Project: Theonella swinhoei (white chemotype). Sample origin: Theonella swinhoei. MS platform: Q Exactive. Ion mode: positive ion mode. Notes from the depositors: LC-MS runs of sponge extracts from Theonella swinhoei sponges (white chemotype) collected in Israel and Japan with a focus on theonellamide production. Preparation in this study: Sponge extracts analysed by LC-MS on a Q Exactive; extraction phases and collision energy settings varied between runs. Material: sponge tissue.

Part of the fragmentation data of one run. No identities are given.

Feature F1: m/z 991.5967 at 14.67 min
540.268 / 20; 516.310 / 20; 457.231 / 36; 356.286 / 185; 355.284 / 1000; 185.076 / 68; 184.073 / 458; 146.982 / 35

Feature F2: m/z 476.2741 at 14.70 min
433.231 / 183; 420.220 / 139; 419.216 / 745; 313.273 / 272; 300.261 / 183; 299.258 / 1000; 184.073 / 81; 178.024 / 70; 164.008 / 217; 120.966 / 705

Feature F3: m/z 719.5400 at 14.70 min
677.923 / 109; 677.419 / 109; 578.521 / 320; 577.515 / 588; 576.504 / 72; 565.508 / 129; 564.506 / 523; 563.502 / 1000; 133.086 / 110; 107.967 / 85

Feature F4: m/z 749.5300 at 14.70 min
578.521 / 431; 577.518 / 1000; 576.503 / 61; 313.273 / 50; 265.252 / 70; 239.236 / 43; 184.073 / 110; 133.086 / 117; 123.117 / 30; 109.101 / 57

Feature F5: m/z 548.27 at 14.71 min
506.235 / 323; 505.232 / 1000; 461.207 / 133; 408.259 / 215; 407.255 / 722; 386.277 / 116; 385.273 / 329; 176.993 / 59; 164.008 / 660; 120.966 / 458

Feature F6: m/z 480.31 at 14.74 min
461.425 / 33; 339.279 / 29; 338.277 / 149; 337.275 / 31; 312.261 / 219; 311.258 / 1000; 184.073 / 319; 171.061 / 28; 170.057 / 532; 72.081 / 150

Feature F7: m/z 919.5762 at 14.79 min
326.276 / 182; 325.273 / 1000; 314.276 / 155; 313.273 / 861; 311.258 / 36; 299.258 / 63; 184.073 / 21

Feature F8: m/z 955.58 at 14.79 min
362.276 / 198; 361.273 / 1000; 314.276 / 128; 313.273 / 789; 299.257 / 76; 269.226 / 52; 203.179 / 81; 184.073 / 45; 129.055 / 43; 95.086 / 40

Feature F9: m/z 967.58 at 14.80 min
445.230 / 62; 362.277 / 252; 361.273 / 1000; 326.276 / 156; 325.273 / 972; 311.257 / 64; 269.226 / 63; 203.179 / 79; 184.073 / 147; 146.982 / 27

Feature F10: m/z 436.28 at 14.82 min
381.331 / 704; 381.289 / 428; 331.825 / 177; 293.032 / 202; 199.119 / 199; 184.073 / 966; 104.107 / 1000

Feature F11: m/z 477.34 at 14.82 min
434.235 / 320; 433.232 / 1000; 419.216 / 117; 337.273 / 122; 335.255 / 63; 314.276 / 248; 313.273 / 786; 164.008 / 907; 120.966 / 608; 107.016 / 62

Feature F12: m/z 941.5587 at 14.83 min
489.278 / 187; 488.275 / 771; 476.274 / 598; 446.235 / 279; 445.233 / 1000; 433.233 / 675; 325.272 / 280; 313.273 / 252; 164.008 / 914; 120.966 / 370

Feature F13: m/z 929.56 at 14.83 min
504.306 / 52; 477.276 / 221; 476.274 / 1000; 445.232 / 55; 434.236 / 85; 433.232 / 512; 419.219 / 105; 325.274 / 61; 313.274 / 186; 164.008 / 182

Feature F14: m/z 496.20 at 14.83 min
496.202 / 169; 356.287 / 67; 355.284 / 230; 191.107 / 26; 186.078 / 58; 185.077 / 259; 184.073 / 1000; 104.107 / 31; 86.097 / 27

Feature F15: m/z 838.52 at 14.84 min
505.308 / 236; 504.305 / 1000; 446.234 / 150; 445.232 / 749; 299.258 / 95; 184.073 / 22; 146.982 / 175

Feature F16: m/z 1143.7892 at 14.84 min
550.491 / 299; 549.487 / 1000; 314.278 / 23; 313.273 / 300; 299.259 / 31; 184.074 / 58; 83.086 / 23

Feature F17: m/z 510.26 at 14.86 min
510.256 / 1000; 457.237 / 101; 449.204 / 119; 355.284 / 205; 339.289 / 934; 325.273 / 262; 311.258 / 134; 201.034 / 98; 167.980 / 171; 146.981 / 182

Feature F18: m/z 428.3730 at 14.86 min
428.373 / 237; 324.326 / 39; 310.282 / 221; 309.278 / 1000; 89.060 / 39; 73.029 / 60; 58.066 / 22

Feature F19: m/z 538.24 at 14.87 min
493.245 / 238; 492.239 / 777; 467.204 / 148; 450.201 / 217; 449.196 / 1000; 214.084 / 78; 184.073 / 571; 147.119 / 44

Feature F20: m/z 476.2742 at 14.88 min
476.274 / 88; 434.235 / 142; 433.232 / 725; 419.216 / 281; 314.276 / 220; 313.273 / 1000; 299.257 / 101; 164.008 / 790; 120.966 / 739; 107.016 / 88

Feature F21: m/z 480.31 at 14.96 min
461.430 / 70; 423.376 / 44; 338.276 / 43; 312.261 / 128; 311.258 / 555; 184.073 / 1000; 170.057 / 238; 168.078 / 56; 72.081 / 95; 69.046 / 33

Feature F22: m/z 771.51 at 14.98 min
771.510 / 52; 600.506 / 22; 599.502 / 58; 578.523 / 61; 577.519 / 125; 196.006 / 43; 195.003 / 1000; 133.086 / 51

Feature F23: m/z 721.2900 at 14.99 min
565.511 / 119; 564.507 / 119; 550.492 / 190; 549.487 / 473; 410.027 / 121; 409.024 / 1000; 391.013 / 157; 313.273 / 154; 237.010 / 227; 133.086 / 155

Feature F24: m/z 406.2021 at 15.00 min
406.202 / 243; 313.144 / 76; 213.121 / 140; 212.118 / 1000; 195.091 / 46; 94.066 / 32

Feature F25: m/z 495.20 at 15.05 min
495.198 / 226; 476.314 / 41; 355.284 / 82; 185.077 / 72; 184.073 / 1000; 104.107 / 245; 86.097 / 38

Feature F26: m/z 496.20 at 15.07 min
496.202 / 303; 477.317 / 48; 356.287 / 49; 355.284 / 195; 186.077 / 51; 185.077 / 237; 184.073 / 1000; 155.010 / 36; 105.111 / 50; 104.107 / 233

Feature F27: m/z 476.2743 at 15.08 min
476.274 / 75; 434.235 / 183; 433.232 / 766; 419.216 / 146; 335.255 / 48; 314.277 / 220; 313.273 / 1000; 164.008 / 811; 145.998 / 46; 120.966 / 794

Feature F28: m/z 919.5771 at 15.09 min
326.276 / 150; 325.273 / 919; 314.277 / 159; 313.273 / 1000; 299.257 / 57; 184.073 / 51

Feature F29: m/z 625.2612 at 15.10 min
625.258 / 1000; 616.045 / 31; 510.253 / 61; 498.256 / 112; 435.786 / 30; 411.789 / 30; 338.323 / 31; 297.356 / 36; 73.029 / 34; 59.050 / 33

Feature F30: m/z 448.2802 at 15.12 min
448.279 / 80; 406.240 / 219; 405.237 / 1000; 388.227 / 36; 387.226 / 163; 325.270 / 41; 145.998 / 43

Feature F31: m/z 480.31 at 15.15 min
338.277 / 49; 326.277 / 264; 325.273 / 1000; 312.261 / 38; 311.257 / 151; 184.073 / 219; 170.058 / 58; 168.078 / 43; 156.042 / 35; 72.081 / 122

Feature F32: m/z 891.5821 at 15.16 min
756.818 / 27; 504.306 / 32; 445.233 / 28; 426.297 / 57; 408.282 / 25; 383.254 / 149; 326.275 / 173; 325.273 / 1000; 92.099 / 28; 62.061 / 102

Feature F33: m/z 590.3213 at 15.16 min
590.322 / 35; 532.252 / 118; 531.248 / 407; 445.232 / 29; 408.258 / 111; 407.255 / 425; 386.277 / 59; 385.273 / 191; 146.982 / 1000; 86.097 / 268

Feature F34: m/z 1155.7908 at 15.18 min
690.476 / 22; 550.491 / 284; 549.487 / 1000; 531.247 / 39; 504.301 / 22; 445.235 / 26; 326.275 / 25; 325.273 / 246; 146.981 / 25; 92.106 / 39

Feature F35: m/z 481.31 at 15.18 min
464.313 / 34; 326.277 / 132; 325.273 / 375; 184.073 / 1000; 104.107 / 76

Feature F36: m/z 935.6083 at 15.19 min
510.257 / 29; 482.322 / 137; 464.312 / 53; 327.279 / 65; 326.276 / 253; 325.273 / 417; 185.076 / 28; 184.073 / 1000; 104.107 / 87; 86.097 / 28

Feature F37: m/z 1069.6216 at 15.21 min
591.324 / 105; 590.321 / 367; 532.251 / 233; 531.248 / 1000; 408.259 / 67; 407.255 / 320; 385.274 / 87; 146.982 / 370; 104.107 / 33; 86.097 / 137

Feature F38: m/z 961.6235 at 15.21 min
483.327 / 28; 482.324 / 139; 464.313 / 40; 327.281 / 34; 326.277 / 266; 325.273 / 396; 185.077 / 40; 184.073 / 1000; 156.042 / 28; 104.107 / 94

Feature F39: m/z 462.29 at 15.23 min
462.294 / 35; 406.241 / 134; 405.237 / 554; 185.077 / 75; 184.073 / 1000; 86.097 / 40

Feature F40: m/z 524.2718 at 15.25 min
524.272 / 354; 468.219 / 60; 467.214 / 304; 449.204 / 81; 341.173 / 90; 325.273 / 84; 200.068 / 60; 184.073 / 47; 181.995 / 1000; 124.937 / 52

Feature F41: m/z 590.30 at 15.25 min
532.251 / 344; 531.248 / 1000; 408.258 / 171; 407.255 / 578; 385.273 / 191; 321.169 / 433; 235.096 / 279; 149.023 / 374; 146.982 / 845; 86.097 / 218

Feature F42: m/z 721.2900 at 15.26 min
565.509 / 81; 564.506 / 95; 550.490 / 113; 549.487 / 269; 410.028 / 101; 409.023 / 1000; 391.012 / 161; 313.273 / 138; 237.010 / 230; 133.086 / 99

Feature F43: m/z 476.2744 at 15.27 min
434.235 / 192; 433.232 / 1000; 419.218 / 110; 415.222 / 129; 314.277 / 156; 313.273 / 586; 309.278 / 149; 166.063 / 482; 164.008 / 468; 120.966 / 478

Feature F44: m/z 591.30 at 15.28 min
532.251 / 379; 531.247 / 883; 408.258 / 214; 407.255 / 562; 322.173 / 237; 321.169 / 1000; 235.096 / 652; 149.023 / 876; 146.982 / 909; 86.097 / 216

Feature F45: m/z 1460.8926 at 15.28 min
531.248 / 25; 524.274 / 29; 503.294 / 66; 502.290 / 546; 446.235 / 146; 445.232 / 1000; 445.170 / 32; 325.274 / 125; 184.073 / 27; 120.966 / 26

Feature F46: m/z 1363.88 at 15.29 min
1363.883 / 1000; 1167.770 / 27; 873.533 / 44; 710.446 / 47; 709.448 / 176; 677.422 / 75; 524.281 / 13; 513.340 / 30; 445.234 / 21; 184.074 / 21

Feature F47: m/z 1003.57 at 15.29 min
525.273 / 193; 524.272 / 1000; 467.214 / 82; 449.201 / 33; 445.231 / 107; 325.274 / 64; 184.072 / 108; 181.995 / 423; 104.107 / 75; 92.099 / 45

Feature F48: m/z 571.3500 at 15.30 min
504.306 / 21; 445.232 / 25; 325.273 / 74; 186.078 / 283; 185.077 / 364; 184.073 / 1000; 125.000 / 30; 104.107 / 36; 86.097 / 65

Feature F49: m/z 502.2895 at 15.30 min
446.236 / 235; 445.232 / 1000; 348.258 / 34; 347.255 / 161; 326.276 / 205; 325.273 / 974; 195.003 / 37; 184.074 / 99; 178.024 / 86; 120.966 / 679

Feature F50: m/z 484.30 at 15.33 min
465.316 / 55; 343.283 / 94; 328.282 / 50; 313.273 / 61; 241.252 / 36; 186.077 / 71; 185.077 / 302; 184.073 / 1000; 105.110 / 54; 104.107 / 179

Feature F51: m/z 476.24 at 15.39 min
434.236 / 175; 433.232 / 607; 419.215 / 61; 415.221 / 115; 313.273 / 135; 309.278 / 157; 184.073 / 1000; 166.063 / 126; 164.008 / 96; 120.966 / 90

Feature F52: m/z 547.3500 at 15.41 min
186.078 / 303; 185.077 / 398; 184.073 / 1000; 125.000 / 27; 104.107 / 25; 86.097 / 53

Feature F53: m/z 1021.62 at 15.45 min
568.337 / 172; 567.324 / 88; 566.320 / 159; 543.325 / 184; 542.321 / 1000; 507.248 / 124; 484.252 / 189; 483.248 / 867; 184.073 / 412; 146.982 / 252

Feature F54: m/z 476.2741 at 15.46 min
476.277 / 82; 434.235 / 235; 433.232 / 1000; 415.221 / 161; 314.277 / 99; 313.273 / 468; 309.279 / 161; 184.073 / 947; 164.008 / 294; 120.966 / 320

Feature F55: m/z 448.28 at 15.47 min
448.281 / 112; 406.241 / 227; 405.238 / 1000; 388.227 / 34; 387.225 / 209; 213.030 / 28; 161.067 / 26; 145.997 / 30; 114.063 / 160; 113.060 / 513

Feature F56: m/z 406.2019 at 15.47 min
406.202 / 248; 349.101 / 38; 313.145 / 86; 251.125 / 27; 213.121 / 123; 212.118 / 1000; 195.091 / 29

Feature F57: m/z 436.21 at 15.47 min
381.331 / 40; 381.289 / 22; 185.077 / 55; 184.073 / 1000; 104.107 / 22

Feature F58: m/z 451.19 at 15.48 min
451.193 / 316; 389.158 / 32; 311.258 / 148; 239.149 / 41; 184.073 / 1000; 133.086 / 39; 89.060 / 45; 85.029 / 79; 73.029 / 40

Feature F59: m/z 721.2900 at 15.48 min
578.521 / 124; 565.507 / 249; 564.505 / 285; 550.489 / 369; 549.487 / 833; 409.023 / 1000; 391.014 / 165; 313.274 / 144; 237.010 / 305; 133.086 / 182

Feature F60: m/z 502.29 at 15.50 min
502.287 / 44; 446.235 / 234; 445.232 / 1000; 427.221 / 47; 347.255 / 68; 326.277 / 89; 325.273 / 363; 313.273 / 44; 184.073 / 117; 120.966 / 215
